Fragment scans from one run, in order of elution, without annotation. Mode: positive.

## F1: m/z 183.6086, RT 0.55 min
strong (>30%): 86.095 110.068 113.961 159.967
medium (5-30%): 83.069 90.946 93.042 97.966 109.074 111.055 113.943 116.066 119.939 120.085 123.910 125.067 125.937 127.999 130.962 131.034 131.971 136.946 138.062 138.127 139.085 141.957 148.976 153.064 154.057 154.988 156.994 169.040 170.037 177.974 178.045 178.136

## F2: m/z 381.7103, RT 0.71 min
strong (>30%): 136.074
medium (5-30%): 84.043 84.080 91.053 119.047 129.065 129.100 137.076 147.042 181.097 215.138 239.148 240.132 292.131 343.232 373.191
weak (<5%): 86.096 107.047 110.071 117.061 118.086 128.082 130.105 202.088 239.107 241.136 249.157 257.126 257.162 275.090 283.152 291.172 350.193 367.203 368.187 381.710

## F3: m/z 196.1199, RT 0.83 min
strong (>30%): 120.080
medium (5-30%): 84.046 84.062 84.078 86.104 98.064 103.049 121.083 122.082 129.106 130.077 131.078 140.055 147.089 147.116 150.056 154.071 156.078 169.133 172.068 174.098 177.011 179.057 186.082 196.121
weak (<5%): 91.051 100.073 138.066 151.084 159.092 161.056 172.045 184.044

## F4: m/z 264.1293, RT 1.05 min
strong (>30%): 86.094 157.130 264.126
medium (5-30%): 84.039 84.082 87.101 90.052 96.008 98.069 116.067 121.073 126.041 129.105 130.059 143.075 145.075 147.115 155.148 157.079 159.089 162.058 169.129 171.111 176.892 185.124 211.142 226.071 226.153 230.993 235.101 235.140 242.068 243.106 244.150 244.172 245.152

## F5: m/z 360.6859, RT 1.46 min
strong (>30%): 110.071 116.069 333.054 360.688
medium (5-30%): 81.044 84.043 84.078 86.095 88.037 111.071 117.073 129.102 139.083 157.128 159.093 181.064 217.135 232.040 235.120 251.141 261.118 269.150 289.158 290.163 303.154 305.167 312.162 317.075 334.057 335.088 345.049 355.156
weak (<5%): 166.058 172.966 195.153 352.185

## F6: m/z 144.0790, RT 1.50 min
strong (>30%): 144.080
weak (<5%): 85.023 127.051 127.086 132.974 136.944

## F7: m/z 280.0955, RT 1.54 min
strong (>30%): 261.124 280.093
medium (5-30%): 86.095 86.975 87.069 98.048 107.048 110.070 124.011 125.932 127.089 129.071 136.075 142.059 147.086 154.071 155.076 157.019 162.042 165.009 172.005 174.109 177.051 192.059 197.133 199.026 200.175 228.140 233.015 234.146 236.046 236.081 243.113 244.090 245.161 258.143

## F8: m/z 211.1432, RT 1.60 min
strong (>30%): 211.140
medium (5-30%): 103.050 138.119 139.131 154.070 156.077 177.053 183.129 189.059
weak (<5%): 98.060 107.048 146.056 148.082 155.152 168.030 181.131 184.150 193.101

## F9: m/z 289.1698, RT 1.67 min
strong (>30%): 84.079 95.056 112.958 120.085 123.041 129.097 136.076 137.105 142.121 144.077 165.025 182.086 183.112 279.131 281.200
medium (5-30%): 84.043 86.093 91.055 93.044 98.064 99.055 102.112 110.060 132.071 147.048 153.080 174.073 184.101 188.068 195.109 197.089 200.150 215.110 217.135 227.067 231.121

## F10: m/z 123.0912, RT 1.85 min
strong (>30%): 105.069 123.090
medium (5-30%): 78.040 79.020 82.066 95.048 106.073

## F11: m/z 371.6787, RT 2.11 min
strong (>30%): 136.075
medium (5-30%): 86.094 91.052 137.086 157.107 231.114 233.126 239.101 275.143 276.153 292.174 320.170
weak (<5%): 76.037 110.070 116.066 119.050 129.103 138.054 138.079 157.125 171.143 173.111 174.146 181.101 188.097 191.107 222.081 223.124 230.122 251.100 252.119 252.138 261.093 261.122 284.140 362.163

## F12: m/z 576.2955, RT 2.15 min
strong (>30%): 110.070 217.121 266.123 314.168 419.718 428.212 576.295
medium (5-30%): 101.069 120.079 126.054 155.091 166.061 207.124 213.123 216.095 217.081 218.132 226.117 235.118 245.127 246.132 249.096 259.134 315.170 331.161 332.159 363.176 405.720 406.222 420.221 429.219 468.244 468.745 470.238 500.235 573.315

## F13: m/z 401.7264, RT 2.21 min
strong (>30%): 84.080 147.075 244.129
medium (5-30%): 84.044 129.102 130.049 136.075 155.117 181.132 183.148 200.139 227.103 233.127 245.132 261.122 281.196 282.181 299.207 338.847 396.261
weak (<5%): 101.069 101.106 110.070 115.086 119.048 148.078 172.144 182.129 183.111 197.129 226.118 247.143 266.168 269.197 271.212 300.211

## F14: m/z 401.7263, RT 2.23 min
strong (>30%): 84.080 136.075 147.076 244.129
medium (5-30%): 84.044 91.054 110.070 129.102 130.048 181.133 182.130 183.148 227.102 233.126 245.131 261.124 271.214 281.197 282.178 299.207 338.845 339.185 396.258
weak (<5%): 86.095 101.107 119.048 120.081 137.078 147.047 148.080 172.142 183.115 197.126 200.140 226.121 300.211

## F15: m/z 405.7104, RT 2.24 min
strong (>30%): 136.074 244.128
medium (5-30%): 84.044 84.080 91.053 119.048 129.101 130.048 137.078 147.043 147.075 181.096 245.132 391.199
weak (<5%): 101.070 120.080 222.122 227.103 239.150 240.130 257.159 275.101 292.126 318.680 388.688 392.200 405.715

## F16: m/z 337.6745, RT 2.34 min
strong (>30%): 143.115 244.125
medium (5-30%): 84.042 130.047 136.073 147.074 171.110 227.099 233.125 245.128 261.120
weak (<5%): 115.084 144.118 234.128 262.122 268.162

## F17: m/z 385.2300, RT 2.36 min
strong (>30%): 215.130 272.150
medium (5-30%): 86.093 127.081 155.075 216.133 385.230
weak (<5%): 169.127 171.106 268.155 273.153 339.226

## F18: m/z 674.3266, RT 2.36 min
strong (>30%): 244.119 504.227
medium (5-30%): 130.045 147.071 227.093 233.119 245.122 261.114 505.230 674.325
weak (<5%): 136.069 143.112 171.106 268.156 403.220 407.176 431.213 506.232

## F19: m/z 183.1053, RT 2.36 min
strong (>30%): 127.118 155.112 183.105
medium (5-30%): 86.093 99.051 112.058 138.085
weak (<5%): 85.072 98.089 100.105 156.115

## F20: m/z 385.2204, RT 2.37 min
strong (>30%): 215.125 272.143
medium (5-30%): 86.091 127.078 155.071 216.128 385.221
weak (<5%): 169.122 171.102 268.148 273.146 339.218

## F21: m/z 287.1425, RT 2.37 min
strong (>30%): 116.062 142.088 214.116
medium (5-30%): 112.079 117.066 120.072 155.070 157.098 169.098 186.122
weak (<5%): 110.062 113.063 127.078 156.083 197.092 215.117 217.120

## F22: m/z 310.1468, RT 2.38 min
strong (>30%): 104.045 244.150
medium (5-30%): 84.075 120.073 129.093 130.077 147.103 217.119 226.140 245.116 245.150 286.149
weak (<5%): 84.038 105.048 116.063 153.094 199.102 201.095 229.088 238.118 279.098 310.142

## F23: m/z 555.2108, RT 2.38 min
strong (>30%): 244.113 245.098 553.300
medium (5-30%): 120.072 130.041 136.066 147.066 183.137 211.131 246.101 283.126 310.192 343.175
weak (<5%): 86.090 98.053 169.123 212.135 227.087 311.121 408.150 440.225

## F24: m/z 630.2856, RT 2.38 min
strong (>30%): 129.093 244.113 630.285
medium (5-30%): 84.074 120.072 130.041 147.066 227.091 240.119 245.115 391.173 627.327
weak (<5%): 84.039 86.090 110.066 136.066 183.113 183.138 215.123 217.119 222.110 229.140 241.120 258.144 272.115 304.145 314.154 359.183 369.168 385.220 387.178 392.169 428.186 484.227 627.277 628.284

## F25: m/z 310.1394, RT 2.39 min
strong (>30%): 104.043 244.144
medium (5-30%): 84.073 116.060 120.069 129.090 130.074 147.099 217.113 226.135 245.108 245.144 286.140
weak (<5%): 84.037 86.089 101.097 105.046 106.039 130.038 151.071 199.100 201.089 238.107 300.141 310.142

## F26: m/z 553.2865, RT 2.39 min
strong (>30%): 244.107 245.092 553.287
medium (5-30%): 120.069 130.037 136.063 147.063 183.133 211.125 310.187 343.168
weak (<5%): 86.088 169.118 197.110 227.083 246.095 283.118 440.212

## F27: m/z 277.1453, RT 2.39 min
strong (>30%): 84.036 86.088 130.039 136.062 183.133 211.125 244.107
medium (5-30%): 84.072 107.039 115.076 116.060 120.070 126.044 129.090 137.058 147.063 169.119 171.095 190.122 197.113 197.146 212.126 227.082 249.138
weak (<5%): 91.045 100.067 101.063 110.059 148.062 151.111 169.147 170.122 181.120 194.095 204.120 232.114

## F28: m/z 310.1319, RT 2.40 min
strong (>30%): 104.040 244.137
medium (5-30%): 84.070 116.057 120.066 129.087 130.071 147.095 217.108 226.129 245.103 245.138 286.131
weak (<5%): 84.034 86.086 101.095 105.043 130.035 136.060 154.079 181.077 199.092 201.083 218.111 238.103 251.092 279.083 300.137

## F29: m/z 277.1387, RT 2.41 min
strong (>30%): 86.086 211.120
medium (5-30%): 84.034 84.071 87.089 98.047 110.058 120.066 130.035 136.061 166.065 169.113 183.126 215.115 227.075 244.098
weak (<5%): 102.042 115.072 116.056 129.089 147.045 147.060 159.071 165.120 171.089 181.111 190.119 197.103 197.141 228.078 232.110 233.138 249.130 264.177

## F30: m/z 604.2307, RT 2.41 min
strong (>30%): 136.059 489.180 604.230
medium (5-30%): 116.057 169.114 197.106 227.077 233.101 245.085 261.094 326.134 360.150 441.185 490.185
weak (<5%): 84.035 86.086 110.057 129.086 137.064 170.115 181.076 198.109 211.118 217.096 228.079 229.090 234.106 244.103 262.097 314.137 342.147 343.160 361.155 442.187 461.187 491.187

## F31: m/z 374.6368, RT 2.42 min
strong (>30%): 167.058 185.066 233.063 244.131
medium (5-30%): 84.032 84.068 102.041 104.038 120.063 122.043 129.084 130.067 147.092 168.061 215.054 217.103 226.122 245.114
weak (<5%): 94.051 101.093 139.067 140.051 186.070 195.049 218.108 234.065 243.043 261.055 340.086

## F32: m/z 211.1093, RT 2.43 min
strong (>30%): 211.109
medium (5-30%): 86.082 154.048 183.118
weak (<5%): 87.085 98.044 114.072 127.065 138.104 153.041 155.052 155.128 166.095 184.121

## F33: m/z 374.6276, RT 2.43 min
strong (>30%): 167.054 185.061 233.057 244.125
medium (5-30%): 84.030 84.067 102.038 104.035 120.060 122.039 129.080 130.064 147.088 168.057 215.049 217.098 226.118 245.119
weak (<5%): 94.050 140.047 186.064 218.102 234.060 243.040 261.047 340.077

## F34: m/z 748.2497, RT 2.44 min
strong (>30%): 244.125 746.237 748.249
medium (5-30%): 129.081 130.065 147.088 167.053 185.061 217.098 226.117 233.058 245.089 245.128 261.047 488.208
weak (<5%): 84.067 101.091 116.051 120.060 195.044 201.071 218.098 234.059 235.054 244.087 259.032 262.052 264.091 292.081 376.111 391.174 489.204 682.243 730.237 745.236 745.281

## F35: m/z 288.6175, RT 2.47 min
strong (>30%): 110.047 116.045 223.108 251.097
medium (5-30%): 86.078 117.049 178.096
weak (<5%): 83.043 87.080 93.025 95.040 111.049 138.036 161.074 183.108 206.084 224.108 252.094

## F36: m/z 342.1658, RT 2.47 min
strong (>30%): 229.106
medium (5-30%): 86.078 183.110 211.098 230.109 342.167
weak (<5%): 116.045

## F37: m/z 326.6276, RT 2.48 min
strong (>30%): 86.075 185.120 244.071
medium (5-30%): 84.024 130.018 147.041 169.093 197.081 213.109 227.048 245.073 310.139
weak (<5%): 101.046 115.058 170.097 183.104 186.123 191.101 198.080 211.093 311.142

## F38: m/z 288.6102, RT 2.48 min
strong (>30%): 110.044 116.042 223.102 251.090
medium (5-30%): 86.075 178.091 252.093
weak (<5%): 83.040 93.022 95.037 111.047 117.045 138.033 161.070 179.095 183.105 206.080 224.104

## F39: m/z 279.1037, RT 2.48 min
strong (>30%): 86.076 120.052
medium (5-30%): 103.030 121.053 136.043 166.047 279.103
weak (<5%): 87.079 107.023 132.069

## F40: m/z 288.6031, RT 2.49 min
strong (>30%): 110.042 116.039 223.097 251.084
medium (5-30%): 86.073 111.044 178.087 224.099 252.086
weak (<5%): 83.038 95.035 117.042 138.029 161.067 183.101 206.074 211.089

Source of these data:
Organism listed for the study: Escherichia coli
Acquired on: maXis 4G
Medium: tryptic soy broth
Material: culture supernatant
Extract: solid-phase extraction, methanol eluate
Title: AMG Bloom Attack
MassIVE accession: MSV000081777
